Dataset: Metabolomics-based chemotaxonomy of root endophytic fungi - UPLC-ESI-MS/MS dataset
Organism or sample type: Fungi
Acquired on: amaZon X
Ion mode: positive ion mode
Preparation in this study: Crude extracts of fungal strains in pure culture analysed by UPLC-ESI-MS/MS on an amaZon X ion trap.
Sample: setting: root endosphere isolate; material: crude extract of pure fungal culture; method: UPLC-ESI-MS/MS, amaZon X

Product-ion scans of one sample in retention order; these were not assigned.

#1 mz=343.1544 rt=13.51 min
Peak m/z  norm. int.
323.3109  1.00
325.2982  0.73
125.1639  0.31
324.3077  0.29
153.1395  0.23
305.2883  0.20
166.8352  0.13
199.0052  0.12
324.7815  0.11
193.1691  0.10

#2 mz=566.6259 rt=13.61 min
Peak m/z  norm. int.
387.2335  1.00
341.3260  0.97
387.7003  0.58
388.2601  0.40
342.2988  0.21
388.7307  0.13
385.7362  0.09
507.2753  0.08
389.0797  0.08
255.0530  0.06

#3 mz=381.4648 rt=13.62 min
Peak m/z  norm. int.
339.1535  1.00
322.1791  0.67
359.8037  0.31
305.2410  0.29
321.3087  0.28
141.1469  0.28
338.0472  0.27
318.3342  0.23
307.0514  0.22
279.0533  0.21

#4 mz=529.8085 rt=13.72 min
Peak m/z  norm. int.
429.3073  1.00
483.4536  0.86
467.3047  0.75
369.1783  0.74
485.2653  0.67
493.3555  0.55
343.3429  0.54
334.2409  0.51
511.0219  0.50
469.7163  0.48

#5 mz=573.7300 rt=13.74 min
Peak m/z  norm. int.
370.2703  1.00
429.2389  0.86
277.1413  0.81
483.3310  0.58
439.2728  0.50
165.0947  0.43
528.3027  0.37
536.3343  0.35
555.4716  0.33
302.3199  0.32

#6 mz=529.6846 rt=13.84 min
Peak m/z  norm. int.
343.1713  1.00
511.2041  0.83
370.2917  0.76
429.2788  0.69
513.2877  0.68
510.4135  0.48
468.3056  0.45
300.2698  0.40
518.7931  0.40
485.1170  0.38

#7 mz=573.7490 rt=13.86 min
Peak m/z  norm. int.
275.1650  1.00
555.3615  0.53
293.1932  0.24
556.3180  0.18
372.3056  0.15
431.3013  0.15
536.3568  0.12
276.2104  0.09
557.4550  0.09
537.4511  0.08

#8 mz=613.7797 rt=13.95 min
Peak m/z  norm. int.
335.1803  1.00
235.1110  0.21
336.1719  0.19
301.1802  0.11
317.1877  0.03
577.3578  0.03

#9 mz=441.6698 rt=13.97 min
Peak m/z  norm. int.
345.2184  1.00
423.2968  0.81
337.1187  0.57
353.1443  0.47
424.4713  0.46
405.2982  0.45
207.1330  0.36
331.2368  0.32
261.1330  0.28
219.1582  0.26

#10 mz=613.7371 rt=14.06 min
Peak m/z  norm. int.
335.2041  1.00
235.1075  0.21
577.3282  0.16
336.1798  0.14
301.2234  0.11
333.2661  0.10
357.0418  0.09
578.3857  0.06
317.1259  0.05
597.3740  0.05

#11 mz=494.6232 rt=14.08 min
Peak m/z  norm. int.
270.2922  1.00
271.2927  0.29
298.3276  0.13
475.5154  0.06
268.0984  0.06
426.2094  0.05
472.3025  0.05
477.2238  0.05
435.2528  0.04
458.3673  0.04

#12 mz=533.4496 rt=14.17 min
Peak m/z  norm. int.
431.2992  1.00
372.2282  0.69
415.2301  0.26
432.2682  0.23
371.1978  0.20
373.2448  0.18
475.3064  0.09
374.2848  0.07
345.2234  0.07
420.0171  0.06

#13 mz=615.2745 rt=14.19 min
Peak m/z  norm. int.
333.1907  1.00
335.1592  0.26
334.1913  0.21
235.0909  0.21
597.3618  0.06
303.2068  0.05
236.1130  0.04
275.1171  0.03
598.4147  0.03

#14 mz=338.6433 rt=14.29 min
Peak m/z  norm. int.
321.2795  1.00
303.3105  0.86
304.3084  0.19
322.2622  0.18
149.1473  0.11
163.1631  0.08
268.2095  0.07
109.1306  0.07
240.2301  0.07
254.2566  0.07

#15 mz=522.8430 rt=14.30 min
Peak m/z  norm. int.
298.3401  1.00
270.3151  0.83
299.3703  0.21
271.3036  0.14
268.2762  0.03
296.3573  0.03

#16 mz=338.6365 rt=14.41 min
Peak m/z  norm. int.
303.3066  1.00
321.3058  0.88
304.2828  0.19
322.3080  0.18
135.1341  0.13
149.1468  0.10
163.1390  0.09
254.1778  0.09
282.2629  0.09
240.2171  0.09

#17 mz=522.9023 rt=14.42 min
Peak m/z  norm. int.
298.3279  1.00
270.3177  0.85
271.3354  0.22
255.1621  0.10
299.2499  0.09
463.3032  0.08
465.2765  0.08
268.2520  0.06
504.3524  0.06
296.2319  0.05

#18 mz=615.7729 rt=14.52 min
Peak m/z  norm. int.
335.1717  1.00
336.2052  0.18
235.0790  0.13
317.2983  0.04
303.1518  0.03

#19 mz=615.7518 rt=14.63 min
Peak m/z  norm. int.
335.1965  1.00
557.3829  0.24
235.0908  0.20
596.4171  0.13
558.3708  0.13
336.1354  0.12
303.1757  0.11
333.2343  0.06
597.4357  0.05
598.2621  0.04

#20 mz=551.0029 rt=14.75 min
Peak m/z  norm. int.
298.3328  1.00
535.3745  0.97
299.3198  0.22
277.2013  0.18
461.2194  0.09
283.2048  0.08
491.3385  0.08
177.0908  0.08
296.2929  0.07
505.3439  0.05

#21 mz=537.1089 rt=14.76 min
Peak m/z  norm. int.
255.1223  1.00
433.3030  0.38
491.3627  0.25
197.0643  0.20
374.3086  0.19
256.1168  0.15
434.2874  0.10
492.3649  0.09
213.0470  0.08
375.2702  0.07

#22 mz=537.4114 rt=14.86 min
Peak m/z  norm. int.
255.1397  1.00
197.0795  0.15
256.1978  0.14
253.1094  0.06
213.1103  0.05
491.2680  0.05
479.3991  0.04

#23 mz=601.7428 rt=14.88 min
Peak m/z  norm. int.
329.1461  1.00
582.4000  0.96
319.1563  0.95
265.1864  0.90
321.2240  0.74
283.2038  0.68
517.2793  0.61
506.3662  0.56
339.2614  0.55
527.3774  0.54

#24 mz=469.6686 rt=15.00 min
Peak m/z  norm. int.
339.1363  1.00
341.1586  0.43
335.1534  0.34
337.1359  0.33
327.2003  0.27
434.2803  0.27
451.2683  0.27
406.2647  0.26
392.2207  0.25
300.2603  0.21

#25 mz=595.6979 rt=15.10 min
Peak m/z  norm. int.
313.1700  1.00
255.1131  0.21
271.0957  0.21
314.1361  0.16
213.0810  0.04
256.1387  0.04
315.1520  0.03
272.1489  0.03

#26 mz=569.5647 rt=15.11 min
Peak m/z  norm. int.
313.1206  1.00
255.1372  0.53
271.1100  0.23
314.1591  0.22
213.0607  0.06
272.1897  0.06
256.1461  0.04
550.3468  0.04

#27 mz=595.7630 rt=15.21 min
Peak m/z  norm. int.
313.1657  1.00
255.1005  0.26
271.0801  0.22
314.1391  0.18
213.1012  0.04
256.1168  0.04

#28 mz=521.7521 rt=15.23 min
Peak m/z  norm. int.
461.3120  1.00
239.0591  0.40
462.3366  0.22
200.0211  0.13
463.3468  0.10
503.3579  0.09
504.3371  0.07
502.2752  0.05
240.1029  0.05
505.3893  0.04

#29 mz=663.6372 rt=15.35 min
Peak m/z  norm. int.
607.3242  1.00
551.3000  0.84
552.2771  0.34
608.2723  0.26
495.2702  0.23
496.2950  0.17
497.2429  0.04

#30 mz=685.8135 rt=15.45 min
Peak m/z  norm. int.
301.1262  1.00
508.8350  0.93
665.9905  0.85
515.2751  0.79
429.2836  0.69
641.0536  0.66
542.6302  0.64
617.5121  0.60
603.4216  0.57
615.4789  0.56

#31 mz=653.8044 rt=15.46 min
Peak m/z  norm. int.
371.2115  1.00
313.1625  0.31
329.1622  0.17
372.2091  0.13
271.1586  0.08
314.1775  0.06
330.1765  0.03

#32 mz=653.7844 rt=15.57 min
Peak m/z  norm. int.
371.2344  1.00
313.1803  0.34
329.1619  0.21
372.1846  0.14
271.0974  0.09
314.2199  0.07
330.1490  0.04
634.4409  0.04

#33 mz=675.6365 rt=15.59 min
Peak m/z  norm. int.
323.2914  1.00
637.4034  0.82
631.2276  0.56
638.4527  0.53
361.1713  0.40
563.2524  0.38
335.1818  0.34
657.4941  0.33
673.5186  0.33
336.1478  0.31

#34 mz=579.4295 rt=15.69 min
Peak m/z  norm. int.
519.3882  1.00
297.1480  0.40
520.3906  0.24
461.3368  0.18
577.3285  0.10
521.3734  0.07
239.1178  0.07
560.4815  0.07
237.0651  0.06
477.3235  0.05

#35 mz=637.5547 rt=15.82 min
Peak m/z  norm. int.
577.4587  1.00
355.2310  0.53
578.3997  0.36
519.4166  0.21
297.1239  0.13
579.3699  0.11
295.1827  0.10
520.3861  0.08
313.1061  0.08
356.1906  0.07

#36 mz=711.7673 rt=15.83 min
Peak m/z  norm. int.
429.2659  1.00
371.2337  0.33
387.2236  0.22
430.2266  0.18
329.1906  0.11
372.2372  0.07
664.3279  0.05
330.1637  0.03

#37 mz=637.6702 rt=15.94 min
Peak m/z  norm. int.
577.3804  1.00
355.1905  0.55
578.3895  0.35
519.4041  0.21
295.1567  0.15
297.1630  0.14
356.1799  0.10
535.3663  0.08
520.5025  0.07
313.1435  0.05

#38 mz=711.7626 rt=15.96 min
Peak m/z  norm. int.
429.2588  1.00
371.2185  0.25
430.2465  0.21
387.1784  0.17
329.1753  0.13
372.1888  0.09
388.1948  0.05
664.3305  0.04

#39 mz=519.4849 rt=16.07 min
Peak m/z  norm. int.
477.3202  1.00
237.1201  0.52
478.3054  0.36
517.3584  0.33
473.3167  0.29
474.3052  0.11
499.4651  0.10
349.1804  0.09
501.3339  0.08
500.3615  0.07

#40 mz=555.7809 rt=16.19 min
Peak m/z  norm. int.
519.3510  1.00
520.3795  0.31
461.3521  0.20
462.3475  0.05
521.4028  0.05
237.1615  0.03
273.0860  0.03

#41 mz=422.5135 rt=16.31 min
Peak m/z  norm. int.
336.2479  1.00
134.0971  0.52
337.2488  0.41
260.2042  0.29
296.2552  0.18
148.1096  0.14
350.2893  0.13
338.2824  0.13
274.2445  0.11
322.3593  0.11

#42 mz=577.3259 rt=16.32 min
Peak m/z  norm. int.
535.3536  1.00
295.1548  0.49
575.3580  0.39
536.3270  0.29
237.1275  0.14
253.1009  0.10
393.1366  0.08
296.2167  0.06
560.4761  0.06
537.3934  0.05

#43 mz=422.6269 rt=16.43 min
Peak m/z  norm. int.
336.2296  1.00
134.1084  0.62
337.2493  0.48
296.2025  0.16
338.1989  0.12
148.0968  0.11
322.2203  0.11
350.2393  0.09
274.2326  0.09
308.2389  0.08

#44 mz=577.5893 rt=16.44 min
Peak m/z  norm. int.
535.4019  1.00
575.3539  0.73
295.1439  0.66
536.3682  0.40
559.3813  0.16
253.1154  0.16
237.1443  0.15
296.2248  0.11
265.2724  0.08
394.2184  0.08

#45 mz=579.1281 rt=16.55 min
Peak m/z  norm. int.
535.3839  1.00
319.2281  0.70
577.3513  0.70
521.3759  0.60
295.1216  0.57
559.4057  0.25
297.0825  0.22
240.0878  0.20
237.1251  0.19
369.2022  0.18

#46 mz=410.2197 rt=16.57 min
Peak m/z  norm. int.
283.1174  1.00
190.0457  0.63
162.1090  0.37
289.1155  0.22
284.1473  0.22
134.1414  0.10
191.0634  0.07
363.2281  0.06
287.1747  0.04
163.0638  0.04

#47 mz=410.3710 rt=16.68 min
Peak m/z  norm. int.
283.1236  1.00
190.0720  0.62
289.0546  0.27
162.0886  0.25
284.1397  0.18
134.1251  0.09
163.1134  0.06
191.0706  0.06
363.1741  0.05
289.9961  0.03

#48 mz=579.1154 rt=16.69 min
Peak m/z  norm. int.
521.3957  1.00
577.3276  0.74
295.0759  0.56
339.2570  0.55
559.4535  0.47
535.2115  0.44
481.2271  0.36
561.4102  0.31
562.6635  0.31
331.1221  0.30

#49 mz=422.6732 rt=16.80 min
Peak m/z  norm. int.
336.2495  1.00
337.2556  0.33
350.2807  0.13
322.2648  0.09
148.1389  0.09
134.1087  0.09
351.2902  0.08
323.1967  0.04
296.2462  0.03

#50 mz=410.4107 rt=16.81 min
Peak m/z  norm. int.
283.1559  1.00
190.0517  0.71
162.0869  0.29
284.1550  0.18
288.9108  0.12
289.1622  0.09
191.0710  0.06
134.1437  0.05
163.0685  0.04

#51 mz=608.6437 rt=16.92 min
Peak m/z  norm. int.
476.5559  1.00
340.1710  0.52
606.4447  0.51
603.4534  0.49
324.1262  0.45
568.4135  0.44
493.3982  0.43
354.9578  0.42
605.3270  0.37
354.2051  0.37

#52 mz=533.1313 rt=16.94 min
Peak m/z  norm. int.
531.3400  1.00
195.0784  0.57
349.1011  0.38
251.0953  0.23
339.2906  0.15
489.2860  0.12
515.3109  0.11
516.4216  0.11
514.3040  0.10
513.3246  0.09

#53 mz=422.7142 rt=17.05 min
Peak m/z  norm. int.
336.2462  1.00
337.2374  0.26
148.0907  0.14
322.2571  0.12
350.2673  0.11
351.2754  0.08
134.0954  0.06
296.1650  0.04
364.2915  0.04

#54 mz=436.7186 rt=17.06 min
Peak m/z  norm. int.
418.4263  1.00
350.2518  0.80
419.4285  0.32
336.2671  0.32
134.0770  0.32
351.2745  0.24
406.4236  0.21
337.2407  0.20
408.4510  0.19
400.3964  0.16

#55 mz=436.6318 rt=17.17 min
Peak m/z  norm. int.
350.2940  1.00
336.2600  0.52
134.1304  0.40
351.2802  0.33
418.3495  0.31
337.2701  0.24
148.1249  0.12
419.4626  0.10
364.3780  0.10
310.2089  0.09

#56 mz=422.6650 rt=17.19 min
Peak m/z  norm. int.
336.2578  1.00
337.3234  0.24
195.1046  0.18
322.2283  0.13
377.1962  0.11
148.0987  0.11
350.2318  0.11
134.1068  0.06
364.3128  0.06
351.1805  0.05

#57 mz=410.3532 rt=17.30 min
Peak m/z  norm. int.
283.1691  1.00
190.0469  0.75
162.1055  0.35
289.0482  0.25
284.1606  0.21
134.1478  0.08
191.0795  0.07
363.3134  0.06
288.1799  0.03
195.1117  0.03

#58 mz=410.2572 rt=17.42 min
Peak m/z  norm. int.
283.1164  1.00
190.0692  0.61
162.0862  0.32
289.1163  0.28
284.1688  0.18
134.1318  0.09
191.0564  0.07
363.2573  0.06
288.1861  0.05
287.1177  0.03

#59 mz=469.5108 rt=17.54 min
Peak m/z  norm. int.
339.1718  1.00
328.1646  0.54
337.1506  0.44
300.2668  0.34
335.1830  0.31
341.2182  0.31
300.7745  0.28
420.2696  0.27
413.2791  0.25
386.2440  0.25

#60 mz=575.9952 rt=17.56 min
Peak m/z  norm. int.
393.2027  1.00
558.4286  0.72
533.3191  0.70
319.2510  0.69
340.1893  0.65
559.3071  0.60
291.1710  0.57
263.2433  0.47
269.1787  0.40
265.2464  0.38

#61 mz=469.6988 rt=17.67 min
Peak m/z  norm. int.
339.1534  1.00
337.1530  0.59
385.2312  0.58
329.2798  0.51
300.2662  0.48
341.1463  0.47
413.2549  0.45
392.2393  0.44
335.1757  0.29
399.1910  0.28

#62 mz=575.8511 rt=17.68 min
Peak m/z  norm. int.
319.2406  1.00
326.2089  0.89
340.2125  0.74
533.2960  0.57
461.3048  0.43
393.2531  0.40
417.1745  0.35
547.4341  0.35
291.1818  0.35
556.3014  0.35

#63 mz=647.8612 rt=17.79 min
Peak m/z  norm. int.
441.2389  1.00
591.3315  0.44
385.1977  0.40
442.2625  0.32
592.3507  0.18
329.1354  0.17
235.0098  0.16
347.1421  0.14
291.0417  0.10
386.2401  0.08

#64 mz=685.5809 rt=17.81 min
Peak m/z  norm. int.
668.6410  1.00
429.0517  0.18
666.6398  0.18
650.6248  0.17
429.9969  0.16
640.2771  0.12
683.4467  0.10
667.3716  0.08
632.5682  0.08
620.4259  0.07

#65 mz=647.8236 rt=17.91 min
Peak m/z  norm. int.
441.2762  1.00
591.3467  0.51
385.2049  0.33
442.2479  0.24
347.1544  0.20
592.3537  0.19
329.1353  0.18
235.0491  0.17
291.1171  0.14
386.2141  0.13

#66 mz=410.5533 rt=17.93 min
Peak m/z  norm. int.
283.1536  1.00
190.0504  0.58
162.0836  0.27
284.1703  0.22
289.0828  0.20
134.0809  0.05
391.1449  0.05
163.1791  0.05
191.0253  0.04
288.2102  0.04

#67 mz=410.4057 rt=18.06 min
Peak m/z  norm. int.
283.1531  1.00
190.0689  0.71
162.1217  0.31
289.1015  0.27
284.1407  0.22
134.1241  0.13
391.1414  0.07
191.0515  0.06
367.6673  0.04
163.0906  0.04

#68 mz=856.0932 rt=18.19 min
Peak m/z  norm. int.
599.5291  1.00
597.5121  0.51
600.4595  0.44
837.6840  0.25
729.5886  0.15
575.3751  0.14
525.5306  0.14
814.4479  0.14
577.5297  0.13
836.7148  0.12

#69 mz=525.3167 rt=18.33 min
Peak m/z  norm. int.
444.0046  1.00
361.8468  0.80
502.5448  0.35
502.1664  0.34
445.0683  0.31
425.2004  0.29
479.7418  0.29
506.1742  0.28
503.4191  0.27
327.1921  0.27

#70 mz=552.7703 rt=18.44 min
Peak m/z  norm. int.
361.9086  1.00
492.0848  0.23
523.5820  0.21
491.6981  0.18
492.9078  0.17
523.0696  0.16
362.8973  0.16
491.3085  0.15
359.9342  0.14
490.5927  0.13

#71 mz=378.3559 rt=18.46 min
Peak m/z  norm. int.
320.8293  1.00
278.9624  0.95
251.1497  0.87
332.8634  0.43
269.0455  0.38
321.7634  0.30
240.8670  0.27
318.8516  0.22
270.8879  0.18
253.2594  0.17

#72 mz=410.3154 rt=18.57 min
Peak m/z  norm. int.
283.1524  1.00
190.0459  0.65
162.0888  0.32
289.0746  0.21
284.1755  0.18
191.1096  0.07
134.1531  0.06
391.1222  0.05
318.7029  0.05
163.0855  0.04

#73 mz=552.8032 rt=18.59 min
Peak m/z  norm. int.
361.8931  1.00
492.0807  0.20
491.5271  0.16
362.8933  0.15
492.7859  0.14
523.2378  0.13
455.2338  0.13
494.5843  0.11
490.6684  0.10
359.9319  0.10

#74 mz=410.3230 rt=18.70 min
Peak m/z  norm. int.
283.1631  1.00
190.0457  0.77
162.1070  0.32
289.0805  0.23
284.1468  0.19
134.1134  0.07
191.0489  0.07
163.1151  0.04
390.1591  0.03

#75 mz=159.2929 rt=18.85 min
Peak m/z  norm. int.
149.9385  1.00
115.0137  0.97
141.9335  0.69
107.9712  0.19
135.9301  0.15
141.0437  0.12

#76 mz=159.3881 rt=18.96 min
Peak m/z  norm. int.
115.0167  1.00
149.9427  0.70
142.0031  0.48
116.0092  0.11
124.0219  0.07

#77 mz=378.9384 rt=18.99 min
Peak m/z  norm. int.
278.9181  1.00
320.8572  0.99
332.8774  0.55
251.1747  0.33
269.0457  0.33
256.9164  0.31
332.1743  0.27
252.1485  0.22
279.9462  0.21
197.1047  0.16

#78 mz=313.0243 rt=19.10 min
Peak m/z  norm. int.
267.0917  1.00
123.0917  0.88
109.1339  0.56
211.0440  0.43
198.1359  0.42
227.1136  0.41
254.2997  0.41
295.0394  0.38
239.8034  0.36
113.0308  0.36

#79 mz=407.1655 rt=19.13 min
Peak m/z  norm. int.
389.1288  1.00
387.1023  0.26
198.9844  0.25
390.1297  0.20
379.2179  0.19
388.1625  0.16
361.1662  0.14
213.0038  0.09
177.1759  0.09
281.0639  0.06

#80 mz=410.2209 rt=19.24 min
Peak m/z  norm. int.
283.1295  1.00
190.0412  0.70
162.0829  0.35
284.1510  0.17
391.1469  0.16
289.0671  0.16
288.7242  0.09
163.0743  0.06
134.0797  0.05
191.0337  0.05

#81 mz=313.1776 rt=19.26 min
Peak m/z  norm. int.
121.1256  1.00
137.1175  0.97
228.2634  0.75
293.2288  0.66
295.2363  0.63
267.1340  0.58
219.1848  0.54
221.1227  0.53
252.8966  0.48
294.2216  0.48

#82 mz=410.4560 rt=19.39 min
Peak m/z  norm. int.
283.1173  1.00
190.0530  0.65
162.0562  0.31
289.0920  0.28
391.1165  0.14
284.1930  0.12
134.1133  0.09
336.0691  0.07
379.3376  0.07
400.6779  0.06
